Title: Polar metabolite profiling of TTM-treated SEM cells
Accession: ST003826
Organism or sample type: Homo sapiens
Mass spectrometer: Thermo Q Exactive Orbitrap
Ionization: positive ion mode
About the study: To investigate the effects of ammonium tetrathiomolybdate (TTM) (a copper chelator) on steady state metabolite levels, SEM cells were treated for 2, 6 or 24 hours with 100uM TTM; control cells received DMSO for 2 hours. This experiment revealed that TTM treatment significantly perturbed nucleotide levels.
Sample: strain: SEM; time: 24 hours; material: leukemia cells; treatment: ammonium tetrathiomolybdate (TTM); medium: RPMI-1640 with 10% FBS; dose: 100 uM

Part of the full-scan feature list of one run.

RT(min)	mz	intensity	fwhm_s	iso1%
6.74	113.108	2.7e6	171	-
6.76	292.115	2.3e6	16	11
6.76	218.114	1.2e6	16	-
6.78	157.061	2.1e7	18	-
6.80	140.035	2.0e6	12	6
6.85	124.100	4.6e6	13	-
6.85	132.066	4.3e6	23	-
6.85	150.077	4.0e6	23	6
6.87	129.066	4.2e6	28	-
6.87	215.103	1.8e6	17	10
6.87	77.091	1.1e6	14	-
6.89	222.098	1.9e7	23	10
6.89	118.087	6.9e6	96	-
6.89	246.098	2.5e6	49	11
6.89	277.137	1.0e6	14	-
6.93	202.119	1.3e6	36	-
6.95	278.124	2.6e6	15	12
6.95	244.080	2.0e6	20	-
6.99	155.046	1.7e6	25	7
7.01	213.088	9.4e6	16	13
7.01	74.097	3.5e6	45	-
7.03	169.098	2.3e6	16	8
7.08	116.071	1.3e8	18	0
7.08	122.085	2.4e7	18	-
7.08	70.065	3.1e6	18	6
7.10	117.074	7.1e6	18	2
7.16	173.056	2.0e7	17	7
7.16	288.120	2.6e6	14	10
7.26	247.093	9.8e6	17	11
7.26	230.078	6.1e6	23	10
7.26	158.154	4.4e6	112	-
7.26	186.088	1.9e6	23	9
7.28	290.088	3.1e6	18	-
7.30	260.077	1.9e6	18	14
7.33	182.166	9.5e5	194	-
7.37	182.082	5.3e6	20	10
7.37	371.124	2.8e6	12	12
7.37	145.100	2.8e6	17	-
7.37	174.085	2.7e6	18	-
7.37	136.076	1.5e6	17	10
7.37	165.055	1.3e6	20	15
7.37	337.153	1.2e6	22	-
7.39	192.109	1.2e7	17	-
7.39	187.072	1.0e7	22	9
7.39	169.061	2.3e6	23	-
7.39	257.077	2.0e6	16	13
7.41	217.082	1.7e7	17	8
7.47	189.088	5.7e7	16	8
7.47	171.077	1.1e7	16	-
7.47	153.066	3.8e6	16	7
7.53	294.083	2.2e6	21	12
7.53	233.114	1.8e6	23	9
7.55	150.077	3.9e6	37	-
7.55	225.088	1.4e6	17	-
7.57	162.113	1.4e7	14	8
7.57	227.103	1.6e6	16	12
7.57	191.103	9.7e5	29	-
7.58	202.072	1.6e6	96	-
7.62	274.104	1.3e7	17	12
7.62	201.088	7.8e6	24	9
7.62	146.118	7.6e6	15	8
7.62	204.087	5.6e6	25	-
7.62	246.109	2.2e6	16	8
7.62	230.114	2.1e6	20	10
7.64	229.082	4.3e6	20	9
7.64	278.088	2.4e6	49	-
7.64	236.077	1.4e6	20	-
7.68	226.072	1.3e6	18	13
7.76	316.103	4.2e6	21	13
7.80	261.109	2.7e6	23	12
7.80	249.109	1.5e6	17	-
7.80	422.033	1.1e6	18	15
7.82	243.098	1.1e7	20	10
7.82	224.077	1.9e6	13	-
7.83	199.108	1.8e6	17	12
7.87	184.181	1.1e6	227	-
7.89	166.054	1.3e7	21	6
7.89	88.112	1.1e6	118	-
7.93	225.049	5.5e6	10	9
7.93	121.040	3.7e6	6	-
7.95	154.044	1.1e6	21	-
7.97	139.051	4.1e6	8	-
7.97	149.027	1.5e6	20	-
7.99	172.068	1.1e7	21	-
8.01	111.092	3.7e6	181	8
8.01	243.048	1.3e6	21	-
8.03	203.067	3.2e8	16	8
8.03	185.056	1.2e8	15	8
8.03	167.046	5.1e7	17	8
8.03	137.035	3.6e7	15	7
8.03	155.046	1.4e7	17	6
8.03	121.040	5.6e6	11	9
8.03	149.035	2.3e6	15	-
8.03	204.064	2.1e6	14	-
8.03	347.090	1.8e6	21	-
8.03	115.123	1.1e6	211	-
8.03	186.054	9.7e5	13	-
8.04	109.040	2.2e6	16	-
8.04	199.072	2.1e6	21	-
8.04	123.056	2.1e6	21	-
